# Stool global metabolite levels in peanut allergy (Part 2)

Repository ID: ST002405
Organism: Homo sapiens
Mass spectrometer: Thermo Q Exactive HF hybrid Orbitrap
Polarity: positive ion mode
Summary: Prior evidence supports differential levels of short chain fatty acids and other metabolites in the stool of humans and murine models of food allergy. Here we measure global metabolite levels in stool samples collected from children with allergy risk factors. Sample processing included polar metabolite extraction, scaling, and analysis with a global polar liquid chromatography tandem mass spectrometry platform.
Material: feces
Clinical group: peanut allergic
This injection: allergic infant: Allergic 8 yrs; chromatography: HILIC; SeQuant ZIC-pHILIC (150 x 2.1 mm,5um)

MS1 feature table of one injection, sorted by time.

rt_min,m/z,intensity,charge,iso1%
8.73,279.1065,3.1e5,-,-
8.73,175.0718,3.0e5,-,-
8.73,224.1279,2.7e5,-,-
8.73,240.0966,1.9e5,-,-
8.73,182.0819,1.8e5,-,-
8.73,270.1462,1.7e5,-,-
8.73,162.0764,1.5e5,-,-
8.73,234.0760,1.5e5,-,-
8.73,309.1064,1.4e5,-,-
8.73,343.1845,1.3e5,-,-
8.73,146.0816,1.1e5,-,-
8.75,292.2123,6.3e5,1,13
8.75,139.0182,5.3e5,-,-
8.75,253.1195,2.1e5,-,-
8.75,240.0990,2.0e5,-,-
8.75,221.1134,1.9e5,-,-
8.75,228.1221,1.6e5,-,-
8.75,185.0564,1.5e5,-,-
8.75,134.0614,1.2e5,-,-
8.75,204.6036,1.2e5,-,-
8.78,297.0916,5.8e5,1,13
8.78,194.1028,5.3e5,-,-
8.78,234.0981,4.9e5,-,-
8.78,163.1163,3.8e5,-,-
8.78,199.0696,3.7e5,-,-
8.78,210.0767,2.7e5,-,-
8.78,224.1289,2.7e5,-,-
8.78,258.1350,2.1e5,-,-
8.78,195.1134,2.0e5,-,-
8.78,164.0922,1.9e5,-,-
8.78,304.1373,1.8e5,-,-
8.78,274.1409,1.8e5,-,-
8.78,255.1351,1.8e5,-,-
8.78,172.1335,1.7e5,-,-
8.78,177.0766,1.6e5,-,-
8.78,230.1511,1.6e5,-,-
8.78,159.0656,1.5e5,-,-
8.78,187.0720,1.5e5,-,-
8.78,192.0874,1.4e5,-,-
8.78,182.0679,1.4e5,-,-
